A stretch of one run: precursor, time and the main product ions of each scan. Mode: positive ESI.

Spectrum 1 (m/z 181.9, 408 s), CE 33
mz        Intensity
132.9     48.2
133.9     100.0
135.0     39.8
136.0     5.4
148.9     7.8
163.0     6.7
164.0     8.3

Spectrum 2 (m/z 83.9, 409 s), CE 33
mz        Intensity
55.0      0.1
83.8      100.0

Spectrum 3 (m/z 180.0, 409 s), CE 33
mz        Intensity
132.1     16.6
133.0     54.3
134.1     41.5
135.1     15.1
146.9     6.8
151.0     7.7
161.0     10.0
162.2     17.2
163.0     100.0

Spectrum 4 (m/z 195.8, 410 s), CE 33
mz        Intensity
163.1     21.7
163.8     100.0
177.2     4.9
178.1     4.6
179.0     4.1
181.9     4.5

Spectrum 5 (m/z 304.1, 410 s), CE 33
mz        Intensity
199.2     23.0
286.3     21.0
287.0     100.0

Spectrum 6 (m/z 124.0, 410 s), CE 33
mz        Intensity
67.8      6.7
106.0     7.0
106.9     100.0
124.0     79.3

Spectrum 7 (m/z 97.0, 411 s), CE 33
mz        Intensity
78.9      1.9
96.9      100.0

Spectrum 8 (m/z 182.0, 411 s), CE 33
mz        Intensity
133.1     50.9
134.0     100.0
135.0     38.1
136.1     6.0
163.0     6.4
163.9     13.2
165.1     5.0

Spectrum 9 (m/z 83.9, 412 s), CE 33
mz        Intensity
56.9      0.1
83.8      100.0

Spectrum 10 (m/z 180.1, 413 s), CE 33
mz        Intensity
131.9     11.7
132.9     65.3
134.0     64.6
135.1     22.6
146.9     5.2
151.0     8.0
161.1     8.8
162.2     22.1
163.1     100.0

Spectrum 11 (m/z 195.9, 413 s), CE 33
mz        Intensity
163.2     43.5
163.9     100.0
177.1     9.2
178.0     12.7
178.9     7.0
181.8     6.9

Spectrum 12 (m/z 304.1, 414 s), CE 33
mz        Intensity
199.2     17.7
286.7     100.0

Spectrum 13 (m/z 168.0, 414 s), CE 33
mz        Intensity
83.9      4.6
121.0     31.4
122.0     20.9
123.1     5.4
124.9     4.6
132.1     4.6
135.0     13.5
139.1     10.5
140.0     17.6
149.1     44.2
149.9     100.0
151.1     67.7
168.0     5.2

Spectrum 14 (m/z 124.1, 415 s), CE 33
mz        Intensity
67.9      6.3
106.0     4.2
106.9     100.0
123.9     74.4

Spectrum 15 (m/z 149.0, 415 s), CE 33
mz        Intensity
88.0      4.8
101.9     40.7
102.9     12.7
118.9     5.5
121.0     20.0
122.1     12.3
129.9     100.0
131.0     64.6
132.0     30.6
148.9     84.4

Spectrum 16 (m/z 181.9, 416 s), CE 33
mz        Intensity
133.1     55.8
134.0     100.0
135.0     34.6
136.1     4.8
163.1     9.2
164.1     10.3

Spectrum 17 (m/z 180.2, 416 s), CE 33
mz        Intensity
131.9     8.5
133.0     78.6
134.1     100.0
135.1     27.4
151.0     5.4
160.9     6.9
162.0     13.5
163.0     94.3

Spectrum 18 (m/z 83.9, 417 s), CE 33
mz        Intensity
83.9      100.0

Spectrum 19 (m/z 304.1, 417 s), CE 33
mz        Intensity
199.0     17.2
286.0     6.0
286.8     100.0

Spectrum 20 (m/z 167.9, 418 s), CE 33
mz        Intensity
120.9     34.3
122.0     21.2
123.1     5.8
134.9     7.2
139.2     8.7
140.1     16.4
149.0     23.6
149.9     100.0
151.0     55.8
168.1     4.3

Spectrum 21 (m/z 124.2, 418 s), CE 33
mz        Intensity
67.8      6.3
106.9     100.0
124.0     65.6

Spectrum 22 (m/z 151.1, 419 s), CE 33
mz        Intensity
121.9     15.5
122.9     100.0
124.0     14.8
131.9     55.9
132.9     35.6
134.0     4.3
151.0     33.0

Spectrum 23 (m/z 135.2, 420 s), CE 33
mz        Intensity
72.9      1.6
88.2      1.8
89.0      35.2
90.9      2.1
107.0     8.1
107.9     2.2
116.0     3.9
117.1     6.4
118.0     10.0
135.0     100.0

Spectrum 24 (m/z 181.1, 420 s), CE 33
mz        Intensity
132.9     69.1
134.0     100.0
135.0     28.1
162.0     9.1
163.1     41.8
164.1     5.2

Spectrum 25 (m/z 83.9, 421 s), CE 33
mz        Intensity
82.9      3.3
83.9      100.0

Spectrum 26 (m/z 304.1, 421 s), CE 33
mz        Intensity
199.1     20.0
286.8     100.0

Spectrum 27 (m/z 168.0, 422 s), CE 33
mz        Intensity
121.0     26.8
122.1     21.5
138.9     10.9
140.0     10.7
148.9     23.4
149.8     100.0
151.0     55.5

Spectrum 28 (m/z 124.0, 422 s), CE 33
mz        Intensity
67.8      6.2
105.9     4.2
106.9     100.0
124.0     81.5

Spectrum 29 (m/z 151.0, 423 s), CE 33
mz        Intensity
105.0     4.0
122.0     17.3
123.0     100.0
124.1     16.7
131.7     49.3
132.9     32.4
133.9     4.5
151.1     36.1

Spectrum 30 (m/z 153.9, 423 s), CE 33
mz        Intensity
106.9     5.1
109.0     5.1
125.0     6.9
135.1     30.0
135.9     100.0
137.0     5.0
153.8     6.7

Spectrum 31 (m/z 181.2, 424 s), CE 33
mz        Intensity
132.0     4.2
133.1     60.0
134.1     100.0
135.0     31.0
136.1     4.1
162.0     6.5
163.0     31.5
164.0     5.2

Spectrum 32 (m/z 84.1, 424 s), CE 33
mz        Intensity
82.9      2.3
83.8      100.0

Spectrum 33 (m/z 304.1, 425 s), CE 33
mz        Intensity
199.1     17.6
286.2     9.6
286.8     100.0

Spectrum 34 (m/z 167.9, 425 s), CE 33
mz        Intensity
120.9     48.2
121.9     31.6
123.1     6.1
131.1     6.2
132.0     4.6
136.1     4.2
139.0     16.7
140.1     12.8
149.0     41.8
150.0     100.0
151.0     60.5
168.1     6.8

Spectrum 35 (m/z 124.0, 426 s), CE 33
mz        Intensity
68.0      5.8
106.9     100.0
123.9     72.9

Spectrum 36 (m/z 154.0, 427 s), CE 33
mz        Intensity
106.9     4.0
125.0     6.0
126.0     4.1
135.2     34.7
135.8     100.0
137.0     5.1

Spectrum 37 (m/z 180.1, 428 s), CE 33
mz        Intensity
132.1     10.5
133.0     78.4
134.0     100.0
135.1     30.8
151.0     6.6
161.0     10.6
161.9     16.7
163.1     91.9

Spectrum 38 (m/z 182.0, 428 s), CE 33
mz        Intensity
133.1     60.2
134.0     100.0
135.1     41.2
136.0     5.0
163.1     9.4
163.9     20.6

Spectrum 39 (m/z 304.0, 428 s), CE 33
mz        Intensity
199.1     21.6
286.2     25.0
287.1     100.0

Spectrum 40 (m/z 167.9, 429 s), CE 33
mz        Intensity
121.0     44.8
121.9     32.1
123.1     9.1
131.0     5.3
131.9     4.9
139.0     16.5
140.1     18.4
148.4     8.7
149.2     51.3
150.0     100.0
151.1     84.6
168.1     5.8

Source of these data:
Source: Nicotiana tabacum
Strain: White Burley
Material: leaf
Method: LC-MS positive ion mode, Thermo LTQ
Data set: M-CMV infected Nicotiana tabacum
Accession: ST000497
